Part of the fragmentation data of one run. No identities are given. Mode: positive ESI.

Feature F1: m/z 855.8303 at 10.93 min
134.995 7; 158.959 28; 176.065 9; 200.947 13; 226.911 22; 226.950 100; 227.956 7; 243.941 16; 311.007 7; 312.033 7; 315.001 7; 336.906 7; 362.925 16; 379.901 8; 382.902 7; 430.910 8; 449.918 7; 498.901 10

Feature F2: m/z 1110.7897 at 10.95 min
158.964 7; 226.949 100; 269.988 7; 270.968 7; 294.935 10; 312.031 8; 362.922 45; 430.809 8; 430.912 94; 431.911 9; 498.842 13; 498.895 33; 566.875 26; 567.896 9; 634.848 13; 635.819 7; 770.866 7; 838.854 7

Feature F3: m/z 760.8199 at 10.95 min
158.964 18; 161.016 7; 200.952 12; 216.923 38; 218.910 8; 226.905 8; 226.951 100; 228.963 6; 270.975 7; 294.924 8; 294.947 8; 311.014 5; 336.914 7; 352.902 7; 362.912 9; 421.212 6; 422.859 5; 430.913 6

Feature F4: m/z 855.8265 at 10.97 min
135.004 7; 136.004 6; 158.959 14; 200.950 6; 226.951 100; 243.931 10; 270.977 11; 271.986 6; 294.943 7; 312.040 12; 312.953 6; 315.005 8; 362.895 6; 379.925 8; 430.911 8; 446.909 8; 447.888 8; 461.861 6

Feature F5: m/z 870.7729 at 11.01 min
134.023 4; 158.963 24; 200.947 8; 202.983 4; 226.951 100; 227.953 6; 243.905 4; 255.961 5; 256.959 8; 270.975 7; 294.935 12; 325.214 4; 336.912 9; 362.930 23; 396.926 4; 430.905 29; 461.856 5; 498.872 8

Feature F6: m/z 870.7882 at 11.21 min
122.980 7; 134.999 11; 158.961 22; 216.925 7; 226.950 100; 243.940 8; 269.991 8; 270.980 9; 284.909 7; 294.941 23; 325.899 9; 362.922 42; 363.918 7; 392.854 8; 392.885 11; 430.909 16; 460.869 7; 460.913 8

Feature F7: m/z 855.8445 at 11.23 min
134.999 6; 158.964 21; 170.969 6; 216.932 8; 226.950 100; 243.939 9; 256.958 7; 270.978 19; 294.914 7; 311.925 7; 312.028 13; 312.971 6; 362.922 21; 378.923 7; 430.913 16; 447.905 7; 448.930 8; 566.892 7

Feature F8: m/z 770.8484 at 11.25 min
158.962 19; 226.950 100; 227.952 4; 294.934 6; 362.926 15; 430.909 5

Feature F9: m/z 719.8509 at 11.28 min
158.887 6; 158.964 33; 175.036 8; 176.015 10; 176.035 8; 176.062 14; 200.954 7; 226.908 9; 226.951 100; 243.914 7; 243.939 32; 270.972 7; 311.002 9; 312.039 16; 362.922 11; 378.983 6; 516.924 6; 583.548 6

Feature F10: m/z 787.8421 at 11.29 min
158.959 21; 176.068 16; 184.077 14; 200.953 9; 226.951 100; 227.955 6; 242.937 7; 243.938 11; 244.985 10; 270.978 8; 294.933 7; 294.960 7; 311.017 11; 311.997 9; 362.922 11; 379.900 7; 460.853 6; 472.898 6

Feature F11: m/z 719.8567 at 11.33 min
107.969 6; 158.961 12; 175.032 12; 176.067 16; 200.951 17; 216.921 6; 226.916 19; 226.953 100; 243.935 22; 244.975 11; 294.915 6; 310.988 7; 312.031 9; 331.974 8; 351.219 7; 378.901 6; 379.925 14; 413.260 6

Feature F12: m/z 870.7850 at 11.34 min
158.962 23; 176.068 5; 200.953 4; 226.878 6; 226.951 100; 244.959 5; 270.970 8; 294.934 12; 324.897 5; 362.908 17; 362.931 20; 363.947 4; 392.886 5; 393.002 4; 430.909 25; 460.853 4; 498.905 6; 634.883 4

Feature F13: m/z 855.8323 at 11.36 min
135.010 6; 158.963 13; 176.068 7; 216.923 6; 226.948 100; 227.955 10; 243.894 9; 243.932 9; 270.974 8; 270.992 11; 294.939 6; 310.918 7; 311.009 7; 311.913 8; 312.034 16; 362.915 10; 430.896 9; 447.992 6

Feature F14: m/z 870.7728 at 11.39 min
158.961 17; 226.950 100; 243.932 5; 256.955 8; 270.965 5; 294.926 9; 298.024 9; 322.981 4; 324.893 5; 362.926 22; 392.867 4; 392.939 5; 404.904 5; 430.912 26; 432.917 4; 488.859 4; 498.905 6; 528.843 5

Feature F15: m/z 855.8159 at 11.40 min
158.962 17; 176.068 9; 200.950 11; 226.898 7; 226.948 100; 242.922 7; 243.944 11; 294.937 13; 310.999 7; 311.930 7; 312.038 8; 336.914 6; 362.925 17; 379.921 7; 380.959 7; 430.829 7; 430.896 9; 447.903 9

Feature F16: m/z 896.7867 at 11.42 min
135.003 7; 158.961 16; 200.950 9; 215.064 8; 226.951 100; 270.974 22; 284.988 7; 287.966 6; 294.939 6; 336.917 6; 351.976 6; 352.906 6; 362.924 9; 420.889 13; 420.964 6; 430.910 17; 437.174 8; 488.864 8

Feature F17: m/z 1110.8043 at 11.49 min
158.960 19; 226.950 94; 270.979 12; 294.937 19; 298.010 9; 336.912 7; 362.923 50; 430.915 100; 431.922 13; 498.900 40; 566.887 33; 567.859 10; 634.802 9; 634.872 25; 702.819 7; 702.867 22; 770.853 14; 838.849 7

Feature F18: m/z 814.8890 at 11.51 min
135.000 44; 158.964 11; 200.951 44; 226.905 13; 226.949 79; 227.949 9; 269.000 8; 269.993 11; 270.974 100; 312.060 6; 336.929 17; 338.964 21; 341.029 7; 362.848 8; 362.922 15; 404.911 8; 406.952 12; 430.911 8

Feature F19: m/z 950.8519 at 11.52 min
134.996 16; 158.963 24; 200.949 18; 226.905 8; 226.949 100; 243.943 10; 269.996 7; 270.974 45; 294.932 8; 336.929 26; 404.911 22; 406.946 10; 430.899 13; 472.896 13; 474.884 7; 474.929 12; 540.898 9; 542.932 8

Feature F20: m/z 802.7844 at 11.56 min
134.995 8; 158.963 26; 172.978 4; 226.948 100; 227.949 5; 256.960 4; 257.957 4; 270.974 11; 294.928 9; 298.030 4; 324.893 5; 336.915 4; 362.913 13; 363.165 4; 430.905 13; 463.186 4; 498.892 4; 528.855 4

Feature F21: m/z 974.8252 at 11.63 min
158.965 11; 226.952 100; 228.956 6; 270.981 4; 294.942 24; 298.028 6; 362.854 5; 362.926 51; 363.933 4; 430.919 50; 431.916 4; 498.902 14; 566.810 4; 566.883 17; 634.863 5

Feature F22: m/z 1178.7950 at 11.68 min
158.962 11; 200.946 7; 226.948 67; 270.978 6; 294.937 16; 311.997 5; 320.993 6; 362.925 43; 430.917 100; 431.904 7; 498.900 31; 566.897 27; 568.903 9; 634.816 15; 634.880 18; 702.866 15; 770.853 11; 838.802 11

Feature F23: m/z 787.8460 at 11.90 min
135.002 11; 158.964 19; 176.068 14; 200.943 8; 226.903 8; 226.949 100; 228.957 16; 243.024 8; 243.940 30; 244.959 8; 244.977 10; 294.937 21; 312.013 10; 312.036 16; 362.884 10; 362.924 22; 430.911 15; 447.883 9

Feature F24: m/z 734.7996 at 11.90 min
134.998 5; 148.033 4; 158.960 31; 175.031 5; 189.049 4; 226.950 100; 227.957 4; 256.964 4; 270.985 4; 294.942 13; 324.996 7; 325.891 4; 329.139 4; 362.871 4; 362.936 7; 392.855 5; 498.893 6; 665.948 4

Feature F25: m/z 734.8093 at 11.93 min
132.991 3; 134.997 4; 158.965 18; 190.050 3; 191.065 3; 202.993 3; 226.951 100; 227.951 3; 256.967 7; 270.976 5; 294.931 7; 324.887 4; 362.921 13; 426.138 3; 430.923 6

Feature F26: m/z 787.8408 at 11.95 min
107.965 8; 134.999 21; 158.962 16; 175.953 9; 176.065 15; 184.078 10; 200.949 13; 226.950 100; 228.961 7; 243.939 15; 244.985 7; 270.968 13; 310.925 7; 312.013 12; 315.003 10; 362.927 16; 379.901 7; 447.900 11

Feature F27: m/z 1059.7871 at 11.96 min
158.961 17; 226.952 100; 227.960 8; 243.939 15; 270.969 13; 294.940 7; 312.020 11; 312.045 8; 362.889 15; 362.924 41; 406.947 7; 430.899 22; 447.907 22; 498.903 13; 515.883 13; 566.850 8; 583.860 10; 651.814 10

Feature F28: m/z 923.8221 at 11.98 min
134.996 10; 158.963 17; 162.049 6; 200.952 9; 226.910 10; 226.949 100; 243.942 21; 270.982 9; 294.929 8; 298.035 6; 312.040 13; 362.924 32; 379.893 6; 406.960 6; 430.881 9; 430.913 19; 447.910 11; 515.895 6

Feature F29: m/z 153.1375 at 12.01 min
96.051 3; 96.079 8; 111.085 4; 125.109 13; 153.137 100

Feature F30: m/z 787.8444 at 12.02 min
158.962 21; 176.067 6; 184.058 7; 200.949 19; 226.950 100; 227.947 7; 243.940 27; 264.871 5; 294.932 7; 308.969 5; 310.934 6; 311.923 8; 312.045 12; 362.869 5; 362.910 11; 379.032 5; 392.872 6; 430.891 6

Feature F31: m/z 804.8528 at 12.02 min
134.999 3; 158.964 12; 200.899 3; 200.948 5; 216.912 4; 226.952 100; 228.960 5; 243.931 6; 243.954 4; 261.020 3; 270.975 6; 294.939 13; 362.865 4; 362.924 21; 430.909 14; 437.194 3; 498.873 4; 801.500 3

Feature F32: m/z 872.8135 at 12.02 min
158.943 7; 158.967 6; 226.950 100; 270.953 6; 270.982 10; 294.939 8; 362.922 22; 363.916 7; 379.909 6; 404.890 5; 430.910 28; 464.904 6; 498.888 9; 510.973 5; 532.961 5; 566.886 11; 583.891 5; 838.805 6

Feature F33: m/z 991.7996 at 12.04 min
158.963 16; 226.949 100; 227.955 14; 243.937 8; 294.941 12; 312.047 14; 314.995 8; 336.922 10; 362.925 33; 379.906 11; 380.014 8; 430.911 27; 437.198 8; 447.911 18; 447.995 9; 448.912 8; 515.881 9; 583.863 11

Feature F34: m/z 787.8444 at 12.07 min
107.959 6; 158.965 27; 174.947 12; 176.062 9; 184.078 12; 200.950 12; 226.900 8; 226.954 100; 227.954 6; 243.936 24; 244.981 7; 280.996 10; 294.929 9; 311.927 10; 312.973 6; 362.924 13; 379.926 14; 430.917 14

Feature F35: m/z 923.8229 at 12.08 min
158.965 17; 174.952 5; 200.958 7; 216.928 5; 226.908 5; 226.951 100; 227.957 6; 243.934 14; 244.984 5; 270.980 6; 312.045 6; 362.919 13; 379.922 8; 420.891 5; 430.908 16; 447.908 14; 583.870 6; 702.860 7

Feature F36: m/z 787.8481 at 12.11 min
135.003 5; 158.963 14; 175.959 5; 176.063 7; 184.071 7; 213.010 5; 226.905 8; 226.950 100; 243.902 4; 243.938 19; 244.975 4; 294.936 6; 336.931 8; 362.927 12; 364.977 4; 430.896 5; 447.901 4; 498.889 6

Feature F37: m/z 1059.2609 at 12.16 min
158.967 26; 200.950 12; 216.917 10; 226.952 97; 227.960 12; 243.945 11; 310.926 12; 311.912 8; 362.933 12; 379.895 12; 430.914 17; 447.891 15; 498.922 8; 515.896 24; 582.878 8; 583.880 11; 719.863 9; 1059.255 100

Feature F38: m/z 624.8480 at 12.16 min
158.966 12; 200.947 18; 216.922 28; 217.928 4; 218.921 10; 226.951 36; 291.941 5; 331.950 6; 393.962 7; 413.974 7; 415.957 5; 455.991 8; 477.991 8; 540.017 11; 557.998 9; 621.923 12; 622.035 100; 623.029 18

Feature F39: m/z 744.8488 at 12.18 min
158.966 10; 200.951 100; 201.957 3; 226.882 4; 226.948 15; 268.935 4; 270.975 7; 336.867 4; 336.924 23; 337.913 4; 378.930 4; 404.911 8; 472.910 4

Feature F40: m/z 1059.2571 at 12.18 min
158.964 24; 164.914 15; 200.951 23; 226.949 100; 227.960 15; 336.930 8; 362.920 12; 378.909 17; 430.913 24; 446.906 11; 447.907 12; 472.918 8; 488.864 8; 514.881 16; 582.853 11; 583.866 11; 650.867 12; 1059.267 76

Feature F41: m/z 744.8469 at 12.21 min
158.959 9; 200.952 100; 226.912 4; 226.949 32; 270.980 3; 336.922 46; 362.920 4; 404.910 8; 472.888 3

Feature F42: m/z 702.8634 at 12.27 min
158.962 20; 226.949 100; 294.938 4; 362.920 13; 430.909 6

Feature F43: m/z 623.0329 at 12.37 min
204.975 14; 287.957 8; 289.920 8; 289.949 14; 290.930 8; 331.954 16; 351.956 14; 393.966 22; 413.976 22; 415.967 15; 455.984 26; 457.988 10; 476.002 23; 477.990 41; 540.009 100; 541.008 10; 558.013 44; 623.031 90

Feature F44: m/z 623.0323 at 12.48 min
269.934 6; 287.942 7; 289.942 8; 292.926 6; 331.958 10; 333.949 6; 351.962 8; 393.968 26; 413.976 11; 415.972 17; 455.981 17; 457.988 8; 475.995 19; 477.990 44; 540.007 94; 541.015 11; 558.018 30; 623.034 100

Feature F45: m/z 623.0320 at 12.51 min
289.945 6; 290.923 7; 331.951 12; 333.939 6; 351.962 8; 352.941 5; 353.959 7; 393.972 25; 413.974 14; 415.975 16; 455.987 25; 457.987 8; 475.994 27; 477.987 47; 540.006 91; 541.005 13; 558.021 32; 623.034 100

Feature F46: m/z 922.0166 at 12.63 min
234.947 6; 288.881 6; 301.140 11; 440.860 5; 622.027 12; 745.228 6; 922.012 100

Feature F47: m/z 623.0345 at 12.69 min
125.991 7; 289.944 7; 291.939 6; 331.950 10; 351.957 10; 353.958 6; 373.962 5; 393.971 24; 413.975 18; 415.971 15; 455.990 27; 457.978 6; 475.995 25; 477.989 44; 540.007 100; 541.010 15; 558.016 40; 623.033 89

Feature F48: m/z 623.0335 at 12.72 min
269.935 5; 289.948 8; 290.921 6; 331.954 14; 333.950 5; 351.960 10; 353.958 6; 393.969 25; 413.977 21; 415.974 18; 455.989 23; 457.985 9; 475.993 28; 477.990 42; 540.007 100; 541.011 15; 558.014 35; 623.033 84

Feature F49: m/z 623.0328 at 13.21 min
287.946 6; 289.940 7; 331.955 13; 333.952 6; 351.961 10; 393.970 25; 413.976 15; 415.970 13; 455.987 25; 457.983 7; 475.992 24; 477.989 40; 478.988 5; 540.006 100; 541.005 10; 558.020 31; 559.018 5; 623.031 91

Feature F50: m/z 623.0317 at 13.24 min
289.939 7; 290.928 6; 329.955 6; 331.954 12; 351.959 10; 353.951 6; 373.962 6; 393.971 28; 413.977 15; 415.974 17; 455.985 21; 475.994 25; 477.988 44; 478.985 8; 540.006 100; 541.012 14; 558.018 35; 623.031 96

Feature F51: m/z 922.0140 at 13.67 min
457.452 4; 488.362 4; 789.986 4; 922.013 100

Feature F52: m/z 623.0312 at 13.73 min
269.937 5; 289.940 10; 290.928 5; 331.954 15; 351.960 11; 353.954 5; 373.960 6; 393.969 26; 413.975 15; 415.974 16; 455.989 22; 457.982 7; 475.991 26; 477.989 43; 540.006 100; 541.010 11; 558.017 34; 623.032 85

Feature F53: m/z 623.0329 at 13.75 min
287.950 5; 289.942 7; 329.956 6; 331.952 16; 351.960 11; 353.956 6; 393.969 21; 413.978 14; 415.973 17; 455.988 21; 457.984 6; 475.994 24; 477.990 37; 478.986 6; 540.004 100; 541.008 14; 558.019 39; 623.032 95

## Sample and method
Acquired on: maXis
Method: positive mode LC-MS/MS, maXis
Run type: blank
Data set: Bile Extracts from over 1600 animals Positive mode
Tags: Bile Acids, Animals, Bile Salts
Accession: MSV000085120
